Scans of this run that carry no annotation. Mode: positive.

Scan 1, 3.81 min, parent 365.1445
251.1317 999
365.1460 922
349.2064 484
363.1854 330
215.0266 258
105.0356 220
149.0613 204
293.1463 167
309.1797 142
285.0711 133
249.1541 109
145.1042 108
197.0158 103
265.1454 101
167.0715 100
195.0992 89
267.0634 88
107.0879 86
350.2089 86
165.0945 84
277.1023 77
230.0784 74
233.1192 74
163.0333 73
183.1069 69
109.0477 68

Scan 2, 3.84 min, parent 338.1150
336.1933 999
338.1173 697
215.0256 482
221.0845 442
197.0152 337
105.0378 264
335.1946 255
285.0775 253
149.0648 229
179.0077 200
153.0975 192

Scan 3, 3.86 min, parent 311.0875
156.0797 999
156.0144 363
108.0466 323
92.0517 171
311.0872 154
154.0643 108
245.1080 105
173.0619 92
155.0719 87
149.0620 75
218.0270 71
157.0826 60
141.0558 48
230.0843 45
105.0357 34
127.0535 31
125.0611 29
157.0173 28
110.0625 27
120.0580 16
236.0377 16
109.0482 16
158.0110 15
246.1117 14
126.0690 14
140.0480 14
93.0565 11
231.0869 10

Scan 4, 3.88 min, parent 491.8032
133.0885 999
301.1023 880
89.0617 738
489.2707 670
233.0824 659
303.1516 635
281.1425 619
177.1123 529
303.0380 456
166.0930 413
267.1587 351
319.1164 348
283.1597 338
334.1000 305
285.0688 302
215.0294 286
281.1880 284
267.1266 281
144.0824 265
490.2795 257
197.0183 251
303.0879 232
181.0486 227
221.1418 224
247.0976 221
263.0808 221
275.0818 221

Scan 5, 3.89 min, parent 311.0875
156.0796 999
108.0470 375
156.0134 339
149.0632 224
311.0876 182
92.0520 174
105.0350 128
154.0644 122
245.1067 97
157.0824 96
173.0613 86
155.0725 82
218.0272 79
309.1719 58
127.0531 51
125.0622 45
230.0841 44
141.0553 36
110.0620 32
236.0362 26
211.0827 25
197.0168 22
157.0178 22
109.0503 18
157.0558 17
93.0580 17
93.0746 16
123.0814 16
161.0959 16
105.0727 15
126.0685 14
120.0558 14
129.0564 13
133.1044 13
99.0834 13
159.0853 12

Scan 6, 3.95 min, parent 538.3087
538.3082 999
535.3010 124
535.8010 103
133.0903 65
89.0620 58
337.1109 47
177.1162 46
536.2938 35
144.0805 30
151.0401 26
166.0912 23
277.1066 22
477.2585 20
325.1342 17
536.7975 15
149.0631 15
105.0351 14
181.0524 14
210.1226 14
196.0895 13
268.0911 13
259.0869 13
230.0769 13
313.1185 13
295.1533 13
188.1065 13
229.0884 13
221.1449 12
300.1033 12
338.1090 12
333.0713 11
233.0797 11

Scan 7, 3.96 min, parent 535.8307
133.0900 999
337.1111 864
325.1336 677
177.1156 606
533.2950 588
144.0790 573
89.0620 505
229.0904 386
347.1737 386
149.0607 339
233.0854 316
277.1050 299
534.3130 299
295.1593 291
221.1430 278
325.1679 257
155.1105 253
280.1566 237
151.0455 235
188.1061 231
335.1802 212
181.0520 204
215.0306 199
311.0898 199
507.2847 189
124.0825 174
210.1207 170
268.0883 164
333.0720 164
283.1827 162
266.1496 160
477.2572 160

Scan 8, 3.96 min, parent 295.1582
295.1562 999
215.0270 274
197.0173 149
259.0908 119
293.1816 105
149.0967 93
95.0874 81
160.9925 79
119.0862 77
135.0826 75
247.0966 74
179.0036 71
147.1183 68
125.0635 68
151.1188 60
239.0433 58
241.0785 57
131.0864 53
201.0253 51
293.1453 50

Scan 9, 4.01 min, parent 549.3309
337.1115 999
338.1140 171
233.0823 157
133.0888 44
365.1430 41
89.0638 26
234.0849 26
339.1168 24
177.1147 23
547.2939 12
102.0679 12
321.1742 12
325.1041 11
323.1839 11
181.0531 10

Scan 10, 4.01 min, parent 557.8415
133.0879 999
89.0612 501
277.1030 453
177.1176 351
151.0412 318
124.0838 304
149.0629 277
337.1149 239
349.1701 222
221.1430 217
102.0705 212
349.2044 186
144.0788 179
259.0894 168
233.0802 148
555.1923 140
175.0988 132
351.1800 131
389.0876 118
241.0805 113
347.1531 111
137.0627 110
353.1910 100
137.0996 99
333.1769 99
347.1948 99
87.0467 98
127.0788 98
247.0941 97
181.0505 95
155.1021 91
261.0997 91
555.2764 87
555.3611 87

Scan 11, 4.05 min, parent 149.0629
105.0370 999
95.0514 297
149.0628 166
77.0407 97
106.0408 60

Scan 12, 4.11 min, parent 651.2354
337.1127 999
338.1168 215
648.3789 113
648.8752 73
649.3835 36
335.1909 31
339.1165 23
309.1741 13
359.1823 10

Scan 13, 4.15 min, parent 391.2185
391.2168 999
389.2584 689
373.2041 95
333.1736 94
389.2050 90
251.1329 72
149.0656 71
249.1131 63
149.0987 60
125.0994 45
167.0745 44
375.2210 44
233.0824 43
258.1360 40
215.0258 39
217.1252 38
189.1125 37
347.2328 36

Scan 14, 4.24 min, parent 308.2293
308.2284 999
290.2182 701
179.1343 138
291.2220 118
262.2204 109
136.0795 72
122.0631 62
178.1281 39
123.0696 38
149.0999 34
105.0380 33
119.0872 31
107.0900 29
109.1033 29
192.1424 25
137.0952 24
180.1371 23
125.0967 22
147.0846 22
271.0929 21
292.2246 21
150.0964 21
141.0020 19
145.1062 19
207.1459 19
289.1463 19
263.2300 18
135.1179 18
109.0668 17
206.1589 16
247.0926 16
193.1475 15

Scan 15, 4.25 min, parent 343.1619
105.0367 999
163.0792 884
181.0515 115
123.0831 95
107.0896 78
164.0802 67
149.0968 66
153.0934 66
149.0634 57
133.1065 54
139.0789 51
119.0875 50
106.0400 49
184.0966 49
131.0868 48
125.0979 47
81.0728 38
247.0888 38
97.0687 37
135.1170 36
159.1185 36
95.0868 35
285.0709 35
111.0840 35
145.1030 35
215.0293 35
189.1135 34
151.1128 33
185.0959 33

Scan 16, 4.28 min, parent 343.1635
163.0786 999
105.0363 888
164.0809 113
149.0982 104
125.0978 89
106.0395 69
127.1139 58
97.0669 56
119.0885 56
155.1147 53
77.0412 48
121.0673 47
125.0612 46
153.0949 44
147.1166 44
189.1293 44
247.0936 42
105.0722 39
133.1069 39
181.0547 39
97.1053 38
109.0699 37
211.1818 37
99.0450 35
177.0902 35
193.1594 34
123.0802 34

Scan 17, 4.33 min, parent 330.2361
149.0628 999
209.1223 335
105.0362 194
125.0621 116
181.1259 77
191.1115 69
150.0677 56
295.1981 53
127.1156 48
155.1093 45
163.1169 34
121.1062 31
210.1269 28
179.1136 26
106.0413 25
107.0889 25
259.1729 24
119.0896 20
145.1047 18
277.1847 18
135.1192 16
241.1665 16
197.1189 16
123.0818 16
105.0712 15
215.0220 14
109.1035 13
165.1310 13

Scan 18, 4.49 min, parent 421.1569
421.1570 999
269.1810 216
419.2505 205
229.1495 90
149.1368 68
277.2196 65
109.1026 60
173.1226 50
258.1095 49
155.1093 47
105.0361 45
287.1230 40
149.0660 39
195.1439 39
159.1196 36
135.0824 33
215.0245 33
125.0992 31
335.1917 31
270.1826 30
133.1034 29
135.1204 29
333.0984 28
149.0976 27
269.1109 27
161.1322 26
117.0725 26
121.1071 24
295.2319 24
107.0890 24
189.1160 23
305.1056 21
137.0971 20
121.0678 19
285.1466 19
180.9940 19

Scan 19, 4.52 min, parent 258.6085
105.0363 999
215.0275 627
163.0786 400
197.0167 398
179.0058 232
106.0395 103
160.9942 91
164.0823 61
216.0296 47
233.0383 43
95.0525 40
211.0329 37
198.0182 26
151.0317 24
77.0411 23
229.0442 23
133.0208 23
191.0637 20
209.0734 18
112.9962 17
193.0210 15
149.0159 15
131.0031 13
117.0018 12
115.0108 11
165.0278 11
219.0232 11
199.0305 11
180.0090 10
217.0325 10

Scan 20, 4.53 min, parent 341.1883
105.0359 999
163.0779 702
149.0163 146
269.1124 113
167.0277 110
131.0049 102
215.0267 99
209.0303 89
271.1284 85
253.0205 65
287.1270 65
222.1219 63
150.9863 62
168.9977 60
109.1054 60
107.0908 55
135.0833 55
106.0372 53
125.0616 46
125.0972 45
153.0965 44
197.0140 42
155.0753 42
130.9800 41
164.0801 40
253.1140 38
213.1168 38
137.0987 37
270.1147 37
313.0982 37
251.0924 34
209.0746 34
247.0885 33
259.1306 33
205.1217 32

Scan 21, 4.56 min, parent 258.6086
105.0360 999
215.0274 464
163.0789 436
197.0165 298
106.0389 129
179.0051 119
160.9940 69
164.0819 66
95.0507 45
198.0189 37
191.0627 33
216.0310 30
151.0312 28
229.0407 27
219.0207 26
180.0092 24
133.0202 24
209.0786 19
233.0403 15
56.9699 15
201.0094 15
193.0218 14
211.0334 13
149.0189 13
165.0839 12
77.0413 12
131.0044 12
117.0030 12
123.0486 12

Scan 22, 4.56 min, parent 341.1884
105.0365 999
163.0792 748
215.0261 102
135.0833 95
291.2036 90
150.9902 82
105.0723 74
107.0894 74
247.0896 68
123.0848 68
149.0111 68
258.1024 63
131.0039 60
253.0176 59
147.0839 53
143.0903 51
95.0894 50
109.1027 50
109.0679 49
197.0163 48
127.1164 47
209.0367 46
179.0018 44
287.1223 44

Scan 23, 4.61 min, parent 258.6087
215.0273 999
105.0362 879
197.0166 632
163.0787 403
179.0060 365
160.9943 151
216.0298 108
106.0400 89
198.0193 77
164.0818 55
233.0379 50
191.0622 45
95.0516 40
133.0187 37
180.0078 36
131.0050 29
209.0731 29
115.0088 28
112.9940 25
149.0152 24
189.0481 21
77.0417 20
151.0318 20
59.0547 19
173.0521 19
123.0466 19
219.0216 18
211.0312 17
117.0016 16
56.9715 16
171.0388 14
229.0437 14
217.0320 12
207.0579 11
238.0396 10
184.0066 10

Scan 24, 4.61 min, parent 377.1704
258.1070 999
215.0273 588
295.0922 467
197.0163 322
313.1032 263
197.0880 229
179.0050 186
105.0360 174
209.0728 104
206.0941 91
191.0643 82
277.0811 81
160.9939 80
145.0731 65
296.0957 61
255.0603 55
259.1093 54
154.0785 37
314.1065 37
216.0319 33
198.0204 31
233.0380 31
173.0527 28
319.0538 24
157.0552 23
163.0788 23
237.0464 22
207.0583 19
177.0719 18
219.0226 18
260.1023 17
249.1055 16
289.1383 16
166.0602 16
133.0183 14
198.0892 14

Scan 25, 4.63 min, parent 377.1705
258.1066 999
215.0266 648
295.0919 487
197.0159 409
313.1024 281
179.0056 218
197.0870 213
105.0362 211
209.0735 160
206.0914 114
191.0642 101
277.0820 88
145.0717 79
160.9941 72
296.0945 66
216.0298 54
259.1106 41
255.0587 37
233.0363 37
289.1384 36
166.0613 35
189.0469 34
207.0590 33
163.0805 32
314.1049 32
173.0506 30
154.0778 29
198.0218 27
319.0558 25
124.0490 22
133.0192 20
157.0523 20
177.0723 20
249.1091 18
237.0493 18
149.0676 17

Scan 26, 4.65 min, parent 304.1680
215.0264 999
287.1222 696
197.0172 673
269.1130 644
105.0362 385
179.0064 344
231.0966 314
295.0901 191
251.1018 185
191.0606 170
247.0938 169
213.0813 158
160.9922 127
189.0473 109
271.1277 104
270.1154 102
243.0933 96
209.0716 93
229.0751 86
288.1217 84
217.0759 81
233.0391 77
151.0333 72
253.1192 71
273.1032 65
261.1016 61
112.9948 60
149.0983 59
257.1108 59
203.0649 58
177.0514 57
163.0768 56
131.0062 55
133.0080 55
115.0101 53
173.0487 53

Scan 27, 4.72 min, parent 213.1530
105.0370 999
149.0635 570
95.0521 128
106.0398 98
150.0647 97
107.0890 93
81.0707 78
91.0567 71
131.0866 67
79.0570 64
95.0902 59
77.0416 58
105.0704 50
117.0721 47

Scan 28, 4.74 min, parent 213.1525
105.0364 999
149.0636 552
106.0386 109
107.0878 107
91.0577 104
95.0514 80
81.0734 76
93.0716 75
77.0404 72
150.0665 68
95.0888 62
131.0852 60
105.0739 45

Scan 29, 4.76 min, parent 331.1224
149.0623 999
105.0364 272
331.1237 156
150.0668 98
109.1021 31
95.0887 22
95.0532 18
141.0960 17
105.0731 17
123.0833 17
106.0389 15
151.1145 15
107.0882 13
165.1364 13
175.1518 12
215.0281 12
163.1151 12

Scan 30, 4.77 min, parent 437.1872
435.1722 999
377.1658 173
235.1371 161
435.2803 126
435.2422 103
175.1167 86
437.1872 77
317.1426 45
236.1405 34
378.1655 24
133.1033 22
176.1187 15
157.1048 15
434.2326 12
243.0848 11
129.0710 11

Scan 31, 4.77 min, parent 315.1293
149.0625 999
105.0357 347
150.0657 120
106.0376 28
109.1039 24
149.1013 17
139.1157 14
165.1318 13
149.1363 12
215.0310 11
95.0532 11
107.0901 11
119.0885 11
121.0667 10
155.1097 10

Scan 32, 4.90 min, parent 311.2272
149.0621 999
105.0356 481
107.0859 135
123.0844 110
209.0623 110
215.0264 86
163.1139 80
153.0732 78
99.0446 69
119.0879 67
293.2227 66
133.1028 65
135.0830 64
165.0954 58
105.0726 57
109.0688 56
79.0565 55
95.0882 51
309.2107 51
145.1017 50
97.1041 49
291.1999 47
125.1001 46
151.1192 46
147.1178 45
121.1012 43
137.1005 42
83.0882 40
149.1029 39
193.1297 39
81.0709 38
275.2094 38
135.1168 37
294.2134 37
309.1744 35

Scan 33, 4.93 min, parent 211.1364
105.0361 999
149.0623 503
95.0519 132
106.0392 100
77.0411 82
150.0677 55
105.0750 34
83.0508 30
107.0867 29

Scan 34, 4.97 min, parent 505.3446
505.3437 999
227.1319 223
503.3065 139
233.0835 125
285.1019 95
261.1150 78
245.1470 74
471.2672 70
125.0962 67
503.2323 66
191.1102 66
181.1283 63
267.1618 62
209.1261 54
301.1741 52
453.2587 50
283.1549 42
249.1520 33
149.0594 32
145.1056 32
93.0726 30
211.1390 29
163.1158 28
189.1112 28
275.1311 27
147.1198 25
131.0849 23
351.1868 23
247.0854 23
197.0146 23

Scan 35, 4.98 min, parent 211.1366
105.0367 999
149.0621 457
95.0510 164
83.0518 104
91.0569 88
105.0732 76
106.0395 72
129.0725 68
79.0569 66
133.1026 62
77.0411 50
81.0720 50
131.0901 48
81.0370 47
107.0535 41
145.1058 37
117.0696 36
109.0685 35
97.0662 34
142.0797 34
150.0647 33
107.0869 30
69.0349 28

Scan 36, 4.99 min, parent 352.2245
352.2276 999
166.9575 401
215.0282 288
350.2738 275
287.1254 240

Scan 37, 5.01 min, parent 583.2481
583.2494 999
523.2253 574
463.2023 389
201.1319 243
143.0888 201
403.1789 178
524.2267 169
343.1589 130
581.3706 125
464.2066 120
581.3458 102
267.1605 87
580.3644 85
337.1122 64
525.2307 64
183.1181 62
404.1873 60
261.1501 54
95.0507 51
131.0878 50
283.1417 46
387.2130 43
159.1208 41
144.0882 39
202.1323 35
261.1178 32
344.1609 31
345.1765 30
147.0853 28
189.1180 28
349.1935 28
133.1032 27
139.1121 25
105.0718 25
139.0741 24
173.1001 23

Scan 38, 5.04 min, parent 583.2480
583.2490 999
523.2238 709
463.2038 498
403.1793 275
201.1317 262
143.0881 195
524.2274 192
581.3686 119
343.1559 117
283.1361 110
464.2021 102
580.3660 93
159.1196 93
525.2346 83
404.1879 69
267.1604 63
223.1134 53
261.1490 47
337.1123 39
261.1127 39
202.1351 38
385.1936 35
347.1904 35
387.2054 35
117.0697 34
183.1115 34
285.1036 33
219.1387 32
321.1704 32
581.2672 32
119.0873 30
155.0865 29
465.2080 27
344.1649 27
338.1077 26
131.0899 24

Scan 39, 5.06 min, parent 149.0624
105.0377 999
95.0515 426
77.0404 268
149.0629 203
106.0419 143
96.0569 48

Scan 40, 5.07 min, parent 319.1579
319.1579 999
197.1179 165
105.0356 91
135.0809 88
149.0676 79
151.0691 68
215.0257 65
95.0849 63
150.0646 61
107.0881 49
137.0971 49

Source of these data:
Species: Homo sapiens
Acquired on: maXis
Study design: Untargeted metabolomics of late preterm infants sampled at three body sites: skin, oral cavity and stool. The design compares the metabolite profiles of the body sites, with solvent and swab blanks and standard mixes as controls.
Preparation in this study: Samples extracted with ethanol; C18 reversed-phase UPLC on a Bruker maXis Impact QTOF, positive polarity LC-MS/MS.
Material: skin swab
Clinical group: healthy late preterm infant
Method: C18 RP-UPLC maXis Impact positive mode
